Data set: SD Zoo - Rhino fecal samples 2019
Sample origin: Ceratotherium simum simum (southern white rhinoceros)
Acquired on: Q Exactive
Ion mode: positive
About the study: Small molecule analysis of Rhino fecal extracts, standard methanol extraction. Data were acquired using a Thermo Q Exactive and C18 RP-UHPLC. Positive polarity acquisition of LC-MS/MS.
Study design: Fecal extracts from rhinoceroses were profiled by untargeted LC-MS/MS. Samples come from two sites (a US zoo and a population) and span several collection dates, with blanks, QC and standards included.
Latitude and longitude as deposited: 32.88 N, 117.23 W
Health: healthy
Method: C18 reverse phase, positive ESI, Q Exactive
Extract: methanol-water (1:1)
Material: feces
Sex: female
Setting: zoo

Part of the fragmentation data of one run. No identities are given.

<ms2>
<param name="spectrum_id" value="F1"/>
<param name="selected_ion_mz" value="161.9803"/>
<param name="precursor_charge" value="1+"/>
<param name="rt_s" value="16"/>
<mz>60.0814 72.0448 84.0447 85.0288 98.0602 102.0552 102.0917 103.0391 118.0865 133.0346 138.9641 156.9750 157.9758 161.9797</mz>
<intensity>50 31 37 27 25 28 24 64 28 36 78 999 67 22</intensity>
</ms2>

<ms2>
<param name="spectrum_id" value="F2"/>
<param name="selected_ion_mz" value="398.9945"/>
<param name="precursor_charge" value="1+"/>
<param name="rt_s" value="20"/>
<mz>158.9216 180.9041 180.9751 198.9855 199.9861 216.9961 228.9959 240.9965 241.9977 259.0071 300.8634 301.0182 302.0182 319.0288</mz>
<intensity>62 185 216 999 42 138 136 481 46 123 30 340 36 35</intensity>
</ms2>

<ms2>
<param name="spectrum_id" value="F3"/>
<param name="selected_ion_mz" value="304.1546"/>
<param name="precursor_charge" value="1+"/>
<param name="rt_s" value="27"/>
<mz>51.9644 84.0811 86.0965 87.0443 101.0600 144.1022 184.8878 188.0551 201.8697 244.1540 254.1174 286.1437 287.1471 304.1519</mz>
<intensity>31 58 39 32 80 34 30 41 31 35 69 995 111 999</intensity>
</ms2>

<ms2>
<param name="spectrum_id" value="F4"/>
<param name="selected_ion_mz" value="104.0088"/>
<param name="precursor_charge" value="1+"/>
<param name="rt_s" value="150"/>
<mz>56.9653 58.0657 60.9870 78.9973 84.9601 95.0492 97.0077 99.0034</mz>
<intensity>13 43 121 238 46 15 999 64</intensity>
</ms2>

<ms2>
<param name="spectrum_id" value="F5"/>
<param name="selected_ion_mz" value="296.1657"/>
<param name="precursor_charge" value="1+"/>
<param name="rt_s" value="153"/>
<mz>146.0599 148.0759 148.9303 296.1641</mz>
<intensity>41 999 37 307</intensity>
</ms2>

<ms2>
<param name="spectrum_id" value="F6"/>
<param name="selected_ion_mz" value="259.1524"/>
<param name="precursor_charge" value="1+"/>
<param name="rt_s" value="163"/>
<mz>190.1298 259.1522</mz>
<intensity>57 999</intensity>
</ms2>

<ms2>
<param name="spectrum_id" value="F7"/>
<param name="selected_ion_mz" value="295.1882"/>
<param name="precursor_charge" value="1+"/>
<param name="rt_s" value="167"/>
<mz>72.0813 96.1260 107.0496 119.9318 123.1553 129.9688 177.9759 199.1336 243.9826 295.1888</mz>
<intensity>72 64 74 92 74 86 85 68 78 999</intensity>
</ms2>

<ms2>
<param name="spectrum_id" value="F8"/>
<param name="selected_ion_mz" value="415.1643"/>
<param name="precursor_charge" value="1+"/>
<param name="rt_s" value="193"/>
<mz>151.0183 171.0329 189.0439 209.0484 227.0594 228.0625 245.0699 246.0739 263.0807 264.0839 268.0872 415.1645</mz>
<intensity>11 14 12 28 315 15 999 62 449 27 16 251</intensity>
</ms2>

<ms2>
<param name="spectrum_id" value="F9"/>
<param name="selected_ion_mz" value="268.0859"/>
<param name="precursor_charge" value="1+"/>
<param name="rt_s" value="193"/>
<mz>107.0491 123.0442 145.0652 147.0441 171.0328 189.0437 209.0488 221.0965 225.0907 227.0594 245.0700 246.0734 249.0912 263.0806</mz>
<intensity>178 30 37 33 66 42 105 55 28 524 999 48 56 377</intensity>
</ms2>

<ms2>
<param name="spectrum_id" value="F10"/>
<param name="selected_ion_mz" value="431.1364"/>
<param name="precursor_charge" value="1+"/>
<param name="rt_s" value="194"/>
<mz>65.9253 84.9545 98.9777 104.0708 109.9384 123.0419 142.0219 158.0930 243.0317 261.0424 262.0447 400.7548 413.1274</mz>
<intensity>59 68 64 75 73 105 70 71 104 999 97 74 137</intensity>
</ms2>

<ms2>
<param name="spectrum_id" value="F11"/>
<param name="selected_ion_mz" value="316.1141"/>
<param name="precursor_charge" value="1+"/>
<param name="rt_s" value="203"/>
<mz>107.0492 108.0523 223.1031 227.0977 249.0916 251.0990 252.0987 255.0926 269.1077 270.1129 279.0913 295.0993 297.1028 298.1057</mz>
<intensity>86 74 70 110 97 315 69 118 561 82 79 78 999 226</intensity>
</ms2>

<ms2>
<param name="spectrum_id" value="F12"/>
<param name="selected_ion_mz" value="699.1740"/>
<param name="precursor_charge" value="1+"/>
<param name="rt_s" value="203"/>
<mz>189.1817 249.0430 267.0526 299.0964 305.6907 317.1065 325.0750 343.0853 344.0912 361.1716 369.0648 370.0692 387.0754 388.0818</mz>
<intensity>34 82 38 43 36 39 377 423 37 34 941 60 999 86</intensity>
</ms2>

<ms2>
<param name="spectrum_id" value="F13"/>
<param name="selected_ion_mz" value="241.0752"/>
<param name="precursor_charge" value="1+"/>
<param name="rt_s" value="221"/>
<mz>52.9692 56.9652 147.0438 167.0386 185.0485 195.0809 197.0486 199.0744 203.0587 211.0641 223.0629 229.0759 241.0747</mz>
<intensity>30 99 77 28 232 42 84 53 192 121 235 51 999</intensity>
</ms2>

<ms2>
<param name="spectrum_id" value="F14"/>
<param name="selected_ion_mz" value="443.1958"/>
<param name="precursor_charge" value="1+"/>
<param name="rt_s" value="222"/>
<mz>53.9617 91.9477 127.0597 160.0969 171.9859 188.1293 213.8342 241.0750 259.0857 260.0887 277.0960 278.0982 438.5263 443.1919</mz>
<intensity>50 67 66 117 67 71 76 279 999 92 597 87 80 338</intensity>
</ms2>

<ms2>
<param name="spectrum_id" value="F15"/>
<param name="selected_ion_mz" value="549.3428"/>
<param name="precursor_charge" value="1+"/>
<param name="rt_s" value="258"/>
<mz>84.8689 129.8289 299.1765 300.1838 301.1873 424.2607 425.2643 549.3434</mz>
<intensity>36 38 520 999 107 57 55 192</intensity>
</ms2>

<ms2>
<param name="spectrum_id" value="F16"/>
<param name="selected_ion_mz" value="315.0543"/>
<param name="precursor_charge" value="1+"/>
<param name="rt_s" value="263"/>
<mz>62.0061 109.0642 126.9116 177.1194 190.1782 253.0848 254.0899 255.0931 268.1050 271.0646 272.7375 289.0758 296.0992 315.0538</mz>
<intensity>76 77 102 73 79 132 999 206 92 630 79 308 282 141</intensity>
</ms2>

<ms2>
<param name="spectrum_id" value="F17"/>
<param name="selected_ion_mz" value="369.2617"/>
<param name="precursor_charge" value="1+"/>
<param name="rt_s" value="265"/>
<mz>51.0451 58.0868 66.9583 107.1400 212.7901 228.2097 369.2611</mz>
<intensity>66 54 65 76 83 77 999</intensity>
</ms2>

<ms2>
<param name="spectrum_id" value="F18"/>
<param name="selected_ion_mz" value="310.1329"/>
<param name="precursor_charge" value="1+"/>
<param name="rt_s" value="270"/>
<mz>81.0703 95.0852 109.1011 123.1172 213.0800 231.0910 239.0959 251.0957 269.1058 270.1111 287.1170 288.1194 305.1279 306.1315</mz>
<intensity>89 54 46 50 95 61 102 113 487 49 999 46 748 39</intensity>
</ms2>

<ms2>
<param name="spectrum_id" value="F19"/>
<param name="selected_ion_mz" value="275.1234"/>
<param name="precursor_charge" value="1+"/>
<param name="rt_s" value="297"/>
<mz>69.0703 93.0701 95.0860 105.0703 107.0857 114.9445 119.0860 131.0860 133.1013 145.1019 147.1171 201.8511 208.2248 275.1237</mz>
<intensity>97 87 88 135 76 82 115 80 209 87 146 78 75 999</intensity>
</ms2>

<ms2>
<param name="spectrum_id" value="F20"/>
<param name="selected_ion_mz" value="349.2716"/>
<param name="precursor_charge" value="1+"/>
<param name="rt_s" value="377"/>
<mz>52.0272 59.0723 194.9041 349.2713</mz>
<intensity>52 48 56 999</intensity>
</ms2>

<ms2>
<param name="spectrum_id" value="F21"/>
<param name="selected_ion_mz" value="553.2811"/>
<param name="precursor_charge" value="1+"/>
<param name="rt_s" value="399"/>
<mz>65.9241 179.0667 214.1465 523.2712 553.2819</mz>
<intensity>47 58 64 143 999</intensity>
</ms2>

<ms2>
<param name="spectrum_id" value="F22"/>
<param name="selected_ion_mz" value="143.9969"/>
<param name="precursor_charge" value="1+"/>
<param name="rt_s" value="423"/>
<mz>56.9654 62.9295 70.0130 79.0182 80.0163 81.0145 84.9599 88.0234 97.0284 102.9707 103.9557 120.9647 121.9663 122.0194</mz>
<intensity>88 45 202 999 23 23 164 373 15 20 22 41 230 187</intensity>
</ms2>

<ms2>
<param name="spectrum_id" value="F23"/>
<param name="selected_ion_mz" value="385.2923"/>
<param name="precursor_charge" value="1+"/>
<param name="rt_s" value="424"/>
<mz>60.0884 76.0714 116.1284 123.0416 137.0581 145.0194 226.1662 285.2758 318.2072 348.2890 385.2935</mz>
<intensity>54 64 69 143 127 63 67 73 71 123 999</intensity>
</ms2>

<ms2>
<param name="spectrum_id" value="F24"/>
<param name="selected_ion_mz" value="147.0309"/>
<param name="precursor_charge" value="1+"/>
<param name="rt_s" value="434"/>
<mz>53.9545 56.9654 64.9276 92.0804 97.0079 119.0858 122.0192 123.0244 123.9645 124.0151 142.0254</mz>
<intensity>19 25 121 26 24 52 54 22 420 999 73</intensity>
</ms2>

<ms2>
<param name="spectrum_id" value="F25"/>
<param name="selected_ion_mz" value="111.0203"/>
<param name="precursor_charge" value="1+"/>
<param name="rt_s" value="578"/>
<mz>55.0549 69.0453 70.0403 83.0605 84.0561 88.0045 91.0540 93.0446 93.0702 104.9240</mz>
<intensity>999 690 633 842 631 751 623 706 818 562</intensity>
</ms2>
